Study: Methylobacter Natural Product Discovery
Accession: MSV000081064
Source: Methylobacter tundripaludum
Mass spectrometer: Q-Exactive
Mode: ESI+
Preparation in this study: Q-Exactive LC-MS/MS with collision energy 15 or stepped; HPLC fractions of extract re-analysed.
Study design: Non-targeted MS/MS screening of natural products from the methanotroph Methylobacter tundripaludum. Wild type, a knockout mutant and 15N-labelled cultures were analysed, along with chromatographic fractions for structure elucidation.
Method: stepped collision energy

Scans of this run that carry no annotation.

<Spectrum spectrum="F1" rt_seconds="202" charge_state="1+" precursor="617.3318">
<Mz>174.0438 200.0230 218.0338 283.0597 299.0908 301.0701 325.0705 471.2014 599.3219 617.3325</Mz>
<rel_int>35 49 23 45 23 19 100 19 55 22</rel_int>
</Spectrum>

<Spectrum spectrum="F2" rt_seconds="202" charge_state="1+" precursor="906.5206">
<Mz>174.0439 200.0230 218.0338 283.0597 299.0908 301.0701 325.0705 471.2014 599.3219 617.3325</Mz>
<rel_int>24 28 18 38 22 16 100 29 33 99</rel_int>
</Spectrum>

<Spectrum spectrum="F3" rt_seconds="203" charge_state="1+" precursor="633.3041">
<Mz>173.9847 215.9955 269.0217 283.0371 299.0319 302.1040 341.0433 469.1632 597.2836 615.2941</Mz>
<rel_int>3 9 15 4 50 3 100 46 15 5</rel_int>
</Spectrum>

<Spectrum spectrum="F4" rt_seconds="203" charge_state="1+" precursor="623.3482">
<Mz>62.9821 158.0189 188.0294 206.0399 334.1599 623.3499</Mz>
<rel_int>7 4 58 6 100 11</rel_int>
</Spectrum>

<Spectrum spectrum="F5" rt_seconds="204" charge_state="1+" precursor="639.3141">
<Mz>151.9632 196.0255 222.0051 240.0156 289.0463 317.0413 347.0529 365.0634 493.1833 639.3145</Mz>
<rel_int>3 10 19 34 4 3 100 44 31 80</rel_int>
</Spectrum>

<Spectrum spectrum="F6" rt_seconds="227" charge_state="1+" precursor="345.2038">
<Mz>120.0809 158.9554 229.0975 345.2043</Mz>
<rel_int>1 11 1 100</rel_int>
</Spectrum>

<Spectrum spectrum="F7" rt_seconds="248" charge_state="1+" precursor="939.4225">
<Mz>179.0429 294.1209 304.1052 325.1272 378.1542 396.1645 420.1644 438.1750 456.1853 939.4230</Mz>
<rel_int>5 13 26 8 7 100 16 69 4 26</rel_int>
</Spectrum>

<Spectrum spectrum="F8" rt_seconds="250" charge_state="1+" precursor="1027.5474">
<Mz>222.0851 250.0799 335.1686 403.2675 424.1842 485.2733 489.2797 531.2898 598.3578 1027.5494</Mz>
<rel_int>42 39 34 11 67 100 11 24 13 47</rel_int>
</Spectrum>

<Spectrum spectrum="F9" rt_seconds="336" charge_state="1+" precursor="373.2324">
<Mz>90.9767 327.2268 373.2328</Mz>
<rel_int>57 84 100</rel_int>
</Spectrum>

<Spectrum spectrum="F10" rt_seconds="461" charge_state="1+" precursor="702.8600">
<Mz>90.9766 158.9641 226.9516 294.9383 362.9265 430.9138 498.9012 566.8887</Mz>
<rel_int>59 64 100 3 9 28 5 5</rel_int>
</Spectrum>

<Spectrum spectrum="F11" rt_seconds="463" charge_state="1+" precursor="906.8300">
<Mz>90.9767 158.9642 226.9517 294.9384 362.9266 430.9139 498.9012 566.8890 634.8766</Mz>
<rel_int>41 54 100 5 17 7 3 2 4</rel_int>
</Spectrum>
